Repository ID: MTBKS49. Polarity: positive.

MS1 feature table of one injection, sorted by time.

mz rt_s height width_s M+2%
980.624 1031 5.0e1 13 -
977.541 1031 4.0e1 18 -
1044.493 1031 3.3e1 8 -
1046.494 1032 3.5e1 7 -
616.487 1032 2.9e1 6 -
1043.495 1033 4.3e1 6 -
982.650 1033 2.9e1 6 -
673.417 1033 2.7e1 5 -
778.533 1033 2.5e1 4 -
929.563 1034 7.1e1 20 -
933.523 1034 4.3e1 13 -
893.484 1034 3.7e1 4 -
234.963 1034 3.5e1 14 -
713.448 1034 2.4e1 10 -
796.583 1035 2.9e1 3 -
888.529 1035 8.2e1 23 -
182.187 1035 4.2e1 16 -
489.349 1036 7.3e1 14 -
102.078 1036 7.1e1 5 -
440.354 1036 2.5e1 15 -
893.497 1036 3.6e1 5 -
337.270 1037 2.8e1 6 -
327.249 1037 7.8e1 4 -
957.610 1037 3.3e1 4 -
234.959 1038 3.2e1 6 -
930.567 1038 3.1e1 8 -
419.313 1039 3.3e1 7 -
909.464 1039 2.4e1 16 -
862.475 1039 2.4e1 14 -
853.451 1039 4.4e1 5 -
848.498 1040 8.9e1 24 -
889.528 1040 5.4e1 22 -
490.358 1040 3.0e1 7 -
822.458 1040 2.5e1 5 -
586.445 1040 2.4e1 3 -
893.481 1041 3.2e1 6 -
530.396 1041 3.0e1 4 -
949.503 1041 2.9e1 4 -
869.436 1041 2.6e1 8 -
957.604 1041 2.6e1 5 -
933.528 1042 4.3e1 9 -
708.509 1042 2.9e1 4 -
950.506 1042 2.4e1 15 -
108.906 1043 9.4e1 47 -
236.960 1043 3.8e1 11 -
570.429 1043 2.9e1 4 -
188.957 1043 5.2e1 28 -
190.958 1043 4.4e1 24 -
910.500 1043 2.6e1 5 -
747.521 1044 4.8e1 4 -
149.023 1044 3.4e1 22 -
930.564 1044 2.7e1 8 -
708.498 1044 2.6e1 7 -
750.514 1044 2.5e1 4 -
960.581 1045 3.8e1 7 -
229.139 1045 2.6e1 3 -
816.635 1045 3.4e1 5 -
309.236 1046 8.6e1 5 -
855.419 1046 7.2e1 3 -
698.445 1046 5.9e1 5 -
501.353 1046 2.7e1 6 -
740.491 1046 7.1e1 3 -
857.412 1046 6.8e1 4 -
855.410 1046 6.5e1 5 -
700.459 1046 5.3e1 3 -
489.347 1046 4.8e1 3 -
608.298 1046 4.3e1 5 -
770.563 1046 4.0e1 3 -
722.425 1046 3.4e1 5 -
658.405 1046 3.4e1 3 -
853.450 1046 2.5e1 4 -
236.964 1047 3.8e1 5 -
461.317 1047 2.9e1 3 -
789.471 1048 3.6e1 9 -
747.403 1048 3.2e1 6 -
796.578 1048 2.8e1 4 -
775.527 1049 6.1e1 4 -
757.514 1049 5.6e1 6 -
608.287 1049 4.1e1 5 -
732.455 1049 4.1e1 7 -
819.574 1049 8.6e1 5 -
570.423 1049 7.9e1 4 -
633.397 1049 7.4e1 5 -
836.575 1049 3.4e1 3 -
309.202 1049 3.1e1 5 -
807.576 1049 3.0e1 3 -
809.516 1049 2.7e1 5 -
803.506 1049 2.3e1 6 -
617.491 1049 2.3e1 3 -
337.267 1050 7.2e1 4 -
838.553 1050 5.5e1 4 -
507.363 1050 3.5e1 5 -
611.471 1050 3.1e1 3 -
333.240 1050 2.8e1 3 -
843.521 1050 2.8e1 4 -
654.509 1050 2.6e1 4 -
616.478 1050 6.5e1 5 -
772.465 1050 2.5e1 4 -
788.474 1051 6.4e1 9 -
731.453 1051 6.1e1 6 -
673.424 1051 5.6e1 4 -
651.401 1051 3.5e1 5 -
864.592 1051 3.0e1 3 -
640.539 1051 2.9e1 4 -
754.498 1051 2.9e1 5 -
686.443 1051 1.0e2 6 -
748.440 1051 9.4e1 5 -
788.466 1051 7.4e1 5 -
234.961 1051 4.3e1 9 -
828.496 1051 4.1e1 6 -
229.141 1051 3.5e1 12 -
707.381 1051 3.1e1 5 -
782.485 1051 2.8e1 3 -
849.512 1052 4.2e1 10 -
960.571 1052 2.6e1 4 -
309.210 1052 2.6e1 3 -
440.360 1053 2.9e1 9 -
552.483 1053 2.3e1 4 -
234.958 1053 4.6e1 5 -
391.281 1053 4.2e1 11 -
975.530 1054 3.2e1 7 -
229.137 1054 2.7e1 4 -
482.819 1054 2.4e1 6 -
190.955 1054 4.0e1 7 -
606.278 1054 3.1e1 4 -
853.460 1054 2.7e1 8 -
182.186 1055 9.5e1 5 -
190.960 1055 5.4e1 12 -
130.156 1055 3.1e1 3 -
182.189 1055 8.4e1 6 -
928.568 1055 7.3e1 14 28
103.957 1056 1.1e2 10 -
146.980 1056 7.8e1 5 -
848.497 1056 6.3e1 13 -
111.092 1056 3.4e1 5 -
102.090 1057 8.6e1 14 -
569.426 1057 3.5e1 5 -
975.544 1057 4.1e1 11 -
849.487 1057 2.8e1 5 -
764.530 1057 2.4e1 7 -
678.363 1057 2.4e1 3 -
606.278 1058 4.4e1 10 -
484.382 1059 3.0e1 15 -
888.521 1059 6.2e1 15 -
607.290 1059 6.0e1 11 -
529.394 1059 3.8e1 5 -
342.255 1061 5.2e1 6 -
782.415 1061 2.9e1 9 -
124.085 1061 2.8e1 10 -
440.351 1061 2.4e1 8 -
105.954 1062 3.8e1 10 -
569.415 1062 2.4e1 3 -
447.378 1063 2.5e1 4 -
822.446 1063 3.6e1 11 -
529.388 1063 3.0e1 5 -
608.293 1063 2.6e1 4 -
102.070 1064 2.9e1 4 -
732.562 1064 6.8e1 8 -
982.647 1064 2.5e1 3 -
391.276 1065 2.9e1 4 -
190.957 1065 3.5e1 7 -
884.439 1069 1.1e2 3 -
484.226 1069 1.0e2 3 -
661.365 1069 8.9e1 3 -
792.544 1069 7.3e1 4 -
185.986 1069 1.0e2 3 -
337.145 1069 9.7e1 3 -
485.724 1069 8.4e1 2 -
102.507 1069 8.3e1 4 -
500.243 1069 8.2e1 3 -
773.524 1069 6.4e1 3 -
111.521 1070 1.0e2 6 -
276.892 1070 7.9e1 3 -
112.519 1070 5.6e1 10 -
113.016 1070 5.2e1 5 -
314.901 1070 4.0e1 3 -
113.524 1070 3.3e1 5 -
105.959 1070 8.2e1 5 -
156.989 1070 7.5e1 5 -
258.877 1070 7.2e1 3 -
153.960 1071 9.8e1 8 -
496.738 1071 9.7e1 7 -
195.994 1071 9.6e1 5 -
238.895 1071 5.8e1 3 -
179.992 1071 4.9e1 8 -
149.989 1071 8.5e1 10 -
303.891 1071 2.7e1 4 -
155.969 1072 1.0e2 9 -
109.968 1072 7.7e1 8 -
211.429 1072 3.3e1 3 -
292.878 1072 3.3e1 3 -
150.991 1072 2.5e1 5 -
177.055 1072 3.8e1 4 -
110.978 1073 6.9e1 8 -
158.000 1073 5.7e1 6 -
201.975 1073 5.7e1 4 -
279.855 1074 7.1e1 4 -
110.951 1074 5.5e1 8 -
152.972 1074 3.0e1 7 -
165.984 1074 3.1e1 7 -
